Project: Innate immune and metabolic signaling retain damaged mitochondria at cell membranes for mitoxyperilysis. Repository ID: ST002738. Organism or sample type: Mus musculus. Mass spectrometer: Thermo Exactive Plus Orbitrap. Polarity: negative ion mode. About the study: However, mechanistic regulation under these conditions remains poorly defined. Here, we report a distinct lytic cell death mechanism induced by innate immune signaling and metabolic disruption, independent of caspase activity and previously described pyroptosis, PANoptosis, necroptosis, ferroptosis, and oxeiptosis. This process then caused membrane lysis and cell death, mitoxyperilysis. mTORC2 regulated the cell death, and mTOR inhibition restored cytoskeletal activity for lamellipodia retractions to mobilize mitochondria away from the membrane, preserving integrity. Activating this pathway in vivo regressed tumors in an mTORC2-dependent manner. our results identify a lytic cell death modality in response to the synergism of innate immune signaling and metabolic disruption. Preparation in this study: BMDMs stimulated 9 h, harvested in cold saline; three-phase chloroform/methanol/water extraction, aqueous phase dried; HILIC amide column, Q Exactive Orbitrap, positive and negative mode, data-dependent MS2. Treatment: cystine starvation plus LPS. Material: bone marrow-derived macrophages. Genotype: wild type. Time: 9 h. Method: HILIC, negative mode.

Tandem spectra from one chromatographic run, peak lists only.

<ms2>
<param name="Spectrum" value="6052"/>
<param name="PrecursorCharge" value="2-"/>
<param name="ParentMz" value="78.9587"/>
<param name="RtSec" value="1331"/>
<peak_list>
<Peak mz="78.9587" intensity="10000"/>
</peak_list>
</ms2>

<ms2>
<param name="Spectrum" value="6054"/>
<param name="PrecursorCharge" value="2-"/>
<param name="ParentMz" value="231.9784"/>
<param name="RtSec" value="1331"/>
<peak_list>
<Peak mz="59.0133" intensity="10000"/>
<Peak mz="187.9888" intensity="1014"/>
</peak_list>
</ms2>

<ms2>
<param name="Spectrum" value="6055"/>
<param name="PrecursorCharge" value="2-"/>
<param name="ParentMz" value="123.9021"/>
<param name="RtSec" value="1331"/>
<peak_list>
<Peak mz="123.9020" intensity="10000"/>
<Peak mz="124.0074" intensity="212"/>
</peak_list>
</ms2>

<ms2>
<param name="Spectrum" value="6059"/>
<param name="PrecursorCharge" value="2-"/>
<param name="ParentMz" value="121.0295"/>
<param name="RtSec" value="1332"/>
<peak_list>
<Peak mz="121.0295" intensity="10000"/>
<Peak mz="93.0344" intensity="602"/>
<Peak mz="91.6315" intensity="374"/>
<Peak mz="96.9775" intensity="350"/>
<Peak mz="125.5619" intensity="264"/>
<Peak mz="128.5405" intensity="264"/>
<Peak mz="110.3667" intensity="250"/>
<Peak mz="79.2262" intensity="242"/>
<Peak mz="127.6429" intensity="239"/>
<Peak mz="63.5344" intensity="238"/>
<Peak mz="98.5219" intensity="233"/>
<Peak mz="61.8915" intensity="231"/>
<Peak mz="98.5181" intensity="221"/>
<Peak mz="130.0780" intensity="213"/>
<Peak mz="65.0455" intensity="209"/>
<Peak mz="65.1653" intensity="206"/>
<Peak mz="51.7313" intensity="206"/>
<Peak mz="53.8431" intensity="202"/>
<Peak mz="51.7370" intensity="200"/>
<Peak mz="67.4341" intensity="194"/>
<Peak mz="62.0655" intensity="189"/>
<Peak mz="57.8912" intensity="172"/>
<Peak mz="51.8942" intensity="165"/>
</peak_list>
</ms2>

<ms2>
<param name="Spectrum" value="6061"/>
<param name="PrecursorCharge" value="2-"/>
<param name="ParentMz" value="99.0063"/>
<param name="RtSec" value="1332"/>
<peak_list>
<Peak mz="59.0133" intensity="10000"/>
<Peak mz="80.9629" intensity="2769"/>
<Peak mz="78.9587" intensity="1553"/>
<Peak mz="57.0340" intensity="1401"/>
<Peak mz="90.6622" intensity="377"/>
<Peak mz="88.7712" intensity="347"/>
<Peak mz="99.0087" intensity="339"/>
<Peak mz="107.0958" intensity="335"/>
<Peak mz="119.9248" intensity="334"/>
<Peak mz="106.7158" intensity="327"/>
<Peak mz="116.9868" intensity="323"/>
<Peak mz="88.7331" intensity="321"/>
<Peak mz="65.5377" intensity="318"/>
<Peak mz="68.3325" intensity="302"/>
<Peak mz="51.9317" intensity="296"/>
<Peak mz="55.5767" intensity="291"/>
<Peak mz="89.0212" intensity="278"/>
<Peak mz="58.7456" intensity="274"/>
<Peak mz="78.8919" intensity="273"/>
<Peak mz="77.3840" intensity="260"/>
</peak_list>
</ms2>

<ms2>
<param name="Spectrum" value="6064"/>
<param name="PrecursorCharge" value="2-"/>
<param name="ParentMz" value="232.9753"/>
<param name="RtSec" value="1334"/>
<peak_list>
<Peak mz="59.0133" intensity="10000"/>
<Peak mz="188.9855" intensity="561"/>
<Peak mz="144.9958" intensity="179"/>
</peak_list>
</ms2>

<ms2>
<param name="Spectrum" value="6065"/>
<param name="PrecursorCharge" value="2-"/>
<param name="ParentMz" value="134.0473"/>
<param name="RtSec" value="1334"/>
<peak_list>
<Peak mz="134.0473" intensity="10000"/>
<Peak mz="107.0363" intensity="728"/>
<Peak mz="92.0253" intensity="130"/>
</peak_list>
</ms2>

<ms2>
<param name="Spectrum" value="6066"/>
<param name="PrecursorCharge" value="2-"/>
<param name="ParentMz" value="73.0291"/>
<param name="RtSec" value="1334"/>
<peak_list>
<Peak mz="73.0291" intensity="10000"/>
<Peak mz="89.4242" intensity="108"/>
<Peak mz="77.0254" intensity="103"/>
<Peak mz="58.2077" intensity="99"/>
<Peak mz="59.4245" intensity="94"/>
<Peak mz="53.5048" intensity="87"/>
<Peak mz="53.3832" intensity="87"/>
<Peak mz="56.5941" intensity="85"/>
<Peak mz="54.0790" intensity="84"/>
</peak_list>
</ms2>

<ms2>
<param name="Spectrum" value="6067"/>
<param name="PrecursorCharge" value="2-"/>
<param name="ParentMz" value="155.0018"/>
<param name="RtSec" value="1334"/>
<peak_list>
<Peak mz="96.9696" intensity="10000"/>
<Peak mz="138.0390" intensity="4247"/>
<Peak mz="78.9587" intensity="4110"/>
<Peak mz="59.0132" intensity="3570"/>
<Peak mz="94.0493" intensity="2750"/>
<Peak mz="139.8921" intensity="2651"/>
<Peak mz="96.9600" intensity="2261"/>
<Peak mz="91.2866" intensity="1864"/>
<Peak mz="108.0335" intensity="1768"/>
<Peak mz="106.0294" intensity="1712"/>
<Peak mz="100.3465" intensity="1663"/>
<Peak mz="100.5514" intensity="1585"/>
<Peak mz="122.3109" intensity="1569"/>
<Peak mz="106.6813" intensity="1503"/>
<Peak mz="52.8777" intensity="1489"/>
<Peak mz="116.1613" intensity="1468"/>
<Peak mz="107.8015" intensity="1467"/>
<Peak mz="64.5139" intensity="1457"/>
<Peak mz="113.4011" intensity="1447"/>
<Peak mz="78.2213" intensity="1367"/>
<Peak mz="73.9570" intensity="1331"/>
<Peak mz="54.4629" intensity="1314"/>
<Peak mz="74.9533" intensity="1293"/>
</peak_list>
</ms2>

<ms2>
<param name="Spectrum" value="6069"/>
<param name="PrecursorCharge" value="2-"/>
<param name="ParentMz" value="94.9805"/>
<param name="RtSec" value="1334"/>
<peak_list>
<Peak mz="76.9697" intensity="10000"/>
<Peak mz="94.9805" intensity="5347"/>
</peak_list>
</ms2>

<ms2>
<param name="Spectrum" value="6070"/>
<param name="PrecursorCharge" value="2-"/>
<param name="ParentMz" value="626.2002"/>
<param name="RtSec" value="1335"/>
<peak_list>
<Peak mz="179.0561" intensity="10000"/>
<Peak mz="161.0457" intensity="7100"/>
<Peak mz="101.0242" intensity="6274"/>
<Peak mz="221.0669" intensity="5806"/>
<Peak mz="113.0244" intensity="5352"/>
<Peak mz="119.0348" intensity="5347"/>
<Peak mz="125.0245" intensity="4158"/>
<Peak mz="89.0242" intensity="4094"/>
<Peak mz="707.2268" intensity="3867"/>
<Peak mz="131.0350" intensity="3428"/>
<Peak mz="545.1730" intensity="2776"/>
<Peak mz="869.2856" intensity="1019"/>
<Peak mz="985.4764" intensity="1011"/>
<Peak mz="736.3792" intensity="999"/>
<Peak mz="525.8953" intensity="948"/>
<Peak mz="609.2477" intensity="947"/>
<Peak mz="328.6257" intensity="941"/>
<Peak mz="1143.8678" intensity="887"/>
<Peak mz="335.6895" intensity="817"/>
<Peak mz="102.1739" intensity="776"/>
<Peak mz="139.4701" intensity="773"/>
<Peak mz="220.7415" intensity="732"/>
<Peak mz="138.7803" intensity="716"/>
<Peak mz="188.9357" intensity="688"/>
<Peak mz="177.6671" intensity="654"/>
<Peak mz="138.4083" intensity="643"/>
</peak_list>
</ms2>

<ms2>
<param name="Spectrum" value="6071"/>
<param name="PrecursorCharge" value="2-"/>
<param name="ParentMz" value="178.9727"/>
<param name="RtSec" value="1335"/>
<peak_list>
<Peak mz="96.9695" intensity="10000"/>
<Peak mz="78.9587" intensity="1981"/>
<Peak mz="135.0454" intensity="154"/>
<Peak mz="121.0295" intensity="136"/>
<Peak mz="73.5825" intensity="105"/>
<Peak mz="126.6953" intensity="100"/>
</peak_list>
</ms2>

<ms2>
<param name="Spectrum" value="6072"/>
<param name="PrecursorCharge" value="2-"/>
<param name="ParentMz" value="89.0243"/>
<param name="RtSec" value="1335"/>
<peak_list>
<Peak mz="89.0242" intensity="10000"/>
<Peak mz="56.5836" intensity="555"/>
<Peak mz="59.0132" intensity="531"/>
<Peak mz="101.1358" intensity="531"/>
<Peak mz="91.8692" intensity="514"/>
<Peak mz="82.3154" intensity="508"/>
<Peak mz="59.7976" intensity="502"/>
<Peak mz="82.9656" intensity="482"/>
<Peak mz="61.7197" intensity="478"/>
<Peak mz="71.1997" intensity="475"/>
<Peak mz="103.9510" intensity="455"/>
<Peak mz="71.3268" intensity="453"/>
<Peak mz="72.7591" intensity="451"/>
<Peak mz="65.7040" intensity="450"/>
<Peak mz="58.8038" intensity="415"/>
<Peak mz="64.3411" intensity="387"/>
</peak_list>
</ms2>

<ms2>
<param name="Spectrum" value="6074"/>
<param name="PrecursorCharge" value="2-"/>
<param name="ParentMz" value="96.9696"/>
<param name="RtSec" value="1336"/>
<peak_list>
<Peak mz="78.9587" intensity="10000"/>
<Peak mz="96.9696" intensity="2263"/>
</peak_list>
</ms2>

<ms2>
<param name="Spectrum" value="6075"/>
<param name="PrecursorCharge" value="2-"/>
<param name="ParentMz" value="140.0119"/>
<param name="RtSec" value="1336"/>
<peak_list>
<Peak mz="78.9587" intensity="10000"/>
<Peak mz="140.0119" intensity="818"/>
</peak_list>
</ms2>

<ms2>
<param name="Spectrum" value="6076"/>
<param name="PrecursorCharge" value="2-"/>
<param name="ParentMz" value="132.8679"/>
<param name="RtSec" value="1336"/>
<peak_list>
<Peak mz="132.8679" intensity="10000"/>
<Peak mz="115.0037" intensity="1436"/>
<Peak mz="71.0134" intensity="693"/>
<Peak mz="89.0242" intensity="145"/>
<Peak mz="72.9927" intensity="68"/>
<Peak mz="59.0133" intensity="54"/>
</peak_list>
</ms2>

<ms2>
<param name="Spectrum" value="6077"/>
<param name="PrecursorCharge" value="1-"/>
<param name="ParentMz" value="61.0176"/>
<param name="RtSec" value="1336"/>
<peak_list>
<Peak mz="61.0175" intensity="10000"/>
<Peak mz="60.9926" intensity="118"/>
</peak_list>
</ms2>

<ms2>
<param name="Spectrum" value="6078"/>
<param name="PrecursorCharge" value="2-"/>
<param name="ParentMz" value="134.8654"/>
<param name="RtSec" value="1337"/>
<peak_list>
<Peak mz="134.8654" intensity="10000"/>
<Peak mz="75.0083" intensity="128"/>
</peak_list>
</ms2>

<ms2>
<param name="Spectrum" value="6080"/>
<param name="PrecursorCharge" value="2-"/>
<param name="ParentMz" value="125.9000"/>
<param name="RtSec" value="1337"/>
<peak_list>
<Peak mz="125.8998" intensity="10000"/>
</peak_list>
</ms2>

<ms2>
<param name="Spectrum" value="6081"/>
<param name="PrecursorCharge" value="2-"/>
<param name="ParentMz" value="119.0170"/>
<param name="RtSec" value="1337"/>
<peak_list>
<Peak mz="119.0170" intensity="10000"/>
<Peak mz="76.9697" intensity="3914"/>
<Peak mz="94.9805" intensity="1602"/>
<Peak mz="101.0063" intensity="548"/>
<Peak mz="78.9587" intensity="184"/>
<Peak mz="137.0278" intensity="146"/>
<Peak mz="136.9216" intensity="123"/>
<Peak mz="60.9746" intensity="115"/>
<Peak mz="87.0998" intensity="112"/>
<Peak mz="109.2965" intensity="101"/>
<Peak mz="63.9058" intensity="88"/>
<Peak mz="95.4974" intensity="85"/>
<Peak mz="81.4876" intensity="85"/>
<Peak mz="102.6408" intensity="83"/>
<Peak mz="59.8765" intensity="80"/>
<Peak mz="90.0080" intensity="80"/>
<Peak mz="71.8934" intensity="77"/>
<Peak mz="57.4913" intensity="77"/>
<Peak mz="70.1246" intensity="75"/>
<Peak mz="56.5453" intensity="74"/>
<Peak mz="56.2891" intensity="70"/>
<Peak mz="61.4542" intensity="70"/>
</peak_list>
</ms2>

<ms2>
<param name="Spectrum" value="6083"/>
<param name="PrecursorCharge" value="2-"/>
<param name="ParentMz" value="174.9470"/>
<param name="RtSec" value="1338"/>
<peak_list>
<Peak mz="78.9587" intensity="10000"/>
<Peak mz="59.0133" intensity="852"/>
<Peak mz="174.9473" intensity="652"/>
<Peak mz="156.9442" intensity="548"/>
<Peak mz="156.9365" intensity="288"/>
<Peak mz="132.9821" intensity="258"/>
<Peak mz="130.9647" intensity="112"/>
</peak_list>
</ms2>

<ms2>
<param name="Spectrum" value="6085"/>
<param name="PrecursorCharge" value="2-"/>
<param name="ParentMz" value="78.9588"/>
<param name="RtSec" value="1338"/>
<peak_list>
<Peak mz="78.9587" intensity="10000"/>
</peak_list>
</ms2>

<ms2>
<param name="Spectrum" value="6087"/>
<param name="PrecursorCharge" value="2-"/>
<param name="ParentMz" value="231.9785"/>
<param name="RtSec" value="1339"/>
<peak_list>
<Peak mz="59.0133" intensity="10000"/>
<Peak mz="187.9887" intensity="961"/>
<Peak mz="202.1201" intensity="163"/>
</peak_list>
</ms2>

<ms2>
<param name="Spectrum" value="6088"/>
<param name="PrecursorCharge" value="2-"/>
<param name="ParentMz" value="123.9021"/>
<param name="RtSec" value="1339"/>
<peak_list>
<Peak mz="123.9021" intensity="10000"/>
<Peak mz="124.0074" intensity="116"/>
<Peak mz="124.0517" intensity="54"/>
</peak_list>
</ms2>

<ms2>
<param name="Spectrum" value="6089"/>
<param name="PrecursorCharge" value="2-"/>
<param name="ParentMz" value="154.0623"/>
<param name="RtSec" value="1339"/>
<peak_list>
<Peak mz="154.0623" intensity="10000"/>
<Peak mz="137.0357" intensity="2847"/>
<Peak mz="93.0457" intensity="2487"/>
<Peak mz="110.0724" intensity="925"/>
<Peak mz="136.0517" intensity="658"/>
<Peak mz="72.0087" intensity="579"/>
<Peak mz="78.9587" intensity="525"/>
<Peak mz="81.0455" intensity="394"/>
<Peak mz="108.0567" intensity="358"/>
<Peak mz="109.0407" intensity="308"/>
<Peak mz="67.0297" intensity="130"/>
<Peak mz="80.0376" intensity="122"/>
<Peak mz="118.0410" intensity="99"/>
<Peak mz="74.0244" intensity="89"/>
<Peak mz="97.2508" intensity="63"/>
<Peak mz="108.7215" intensity="56"/>
<Peak mz="119.3049" intensity="55"/>
<Peak mz="52.3711" intensity="54"/>
<Peak mz="169.2569" intensity="54"/>
<Peak mz="76.6555" intensity="53"/>
<Peak mz="86.5902" intensity="52"/>
</peak_list>
</ms2>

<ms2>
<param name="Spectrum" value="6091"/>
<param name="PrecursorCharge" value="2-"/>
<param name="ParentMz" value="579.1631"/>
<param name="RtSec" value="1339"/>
<peak_list>
<Peak mz="949.2969" intensity="10000"/>
<Peak mz="579.1632" intensity="9062"/>
<Peak mz="548.6352" intensity="2937"/>
<Peak mz="888.2447" intensity="2407"/>
<Peak mz="96.9696" intensity="2267"/>
<Peak mz="950.2980" intensity="1921"/>
<Peak mz="514.1243" intensity="1598"/>
<Peak mz="227.0440" intensity="1414"/>
<Peak mz="140.0117" intensity="1384"/>
<Peak mz="787.2443" intensity="1345"/>
<Peak mz="514.6290" intensity="580"/>
<Peak mz="931.2851" intensity="513"/>
<Peak mz="754.2572" intensity="430"/>
<Peak mz="889.2403" intensity="403"/>
<Peak mz="408.5981" intensity="365"/>
<Peak mz="483.6015" intensity="361"/>
<Peak mz="505.1194" intensity="359"/>
<Peak mz="588.3840" intensity="343"/>
<Peak mz="387.1320" intensity="331"/>
<Peak mz="563.6785" intensity="310"/>
<Peak mz="641.6720" intensity="301"/>
<Peak mz="199.5913" intensity="300"/>
<Peak mz="237.2441" intensity="297"/>
<Peak mz="168.7900" intensity="294"/>
<Peak mz="344.6469" intensity="285"/>
<Peak mz="108.0248" intensity="268"/>
<Peak mz="281.0607" intensity="266"/>
<Peak mz="437.0830" intensity="264"/>
</peak_list>
</ms2>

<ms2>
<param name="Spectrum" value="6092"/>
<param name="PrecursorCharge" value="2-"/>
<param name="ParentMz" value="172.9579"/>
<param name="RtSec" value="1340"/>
<peak_list>
<Peak mz="154.9474" intensity="10000"/>
<Peak mz="131.0826" intensity="2646"/>
<Peak mz="172.9580" intensity="1105"/>
<Peak mz="111.0815" intensity="390"/>
<Peak mz="76.9697" intensity="350"/>
</peak_list>
</ms2>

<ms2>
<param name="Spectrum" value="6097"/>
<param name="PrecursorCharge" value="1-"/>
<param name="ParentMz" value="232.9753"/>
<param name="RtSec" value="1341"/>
<peak_list>
<Peak mz="59.0133" intensity="10000"/>
<Peak mz="188.9856" intensity="685"/>
<Peak mz="144.9958" intensity="167"/>
</peak_list>
</ms2>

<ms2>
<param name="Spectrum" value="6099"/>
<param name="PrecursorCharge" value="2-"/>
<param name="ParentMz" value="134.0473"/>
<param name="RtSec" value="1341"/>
<peak_list>
<Peak mz="134.0473" intensity="10000"/>
<Peak mz="107.0363" intensity="779"/>
<Peak mz="92.0252" intensity="138"/>
</peak_list>
</ms2>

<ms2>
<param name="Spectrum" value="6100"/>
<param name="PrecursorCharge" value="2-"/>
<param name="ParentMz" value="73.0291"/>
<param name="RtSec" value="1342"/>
<peak_list>
<Peak mz="73.0291" intensity="10000"/>
<Peak mz="79.3552" intensity="104"/>
<Peak mz="69.6527" intensity="90"/>
<Peak mz="53.7817" intensity="87"/>
<Peak mz="64.1223" intensity="87"/>
<Peak mz="55.7114" intensity="85"/>
<Peak mz="52.2557" intensity="85"/>
<Peak mz="59.7077" intensity="83"/>
</peak_list>
</ms2>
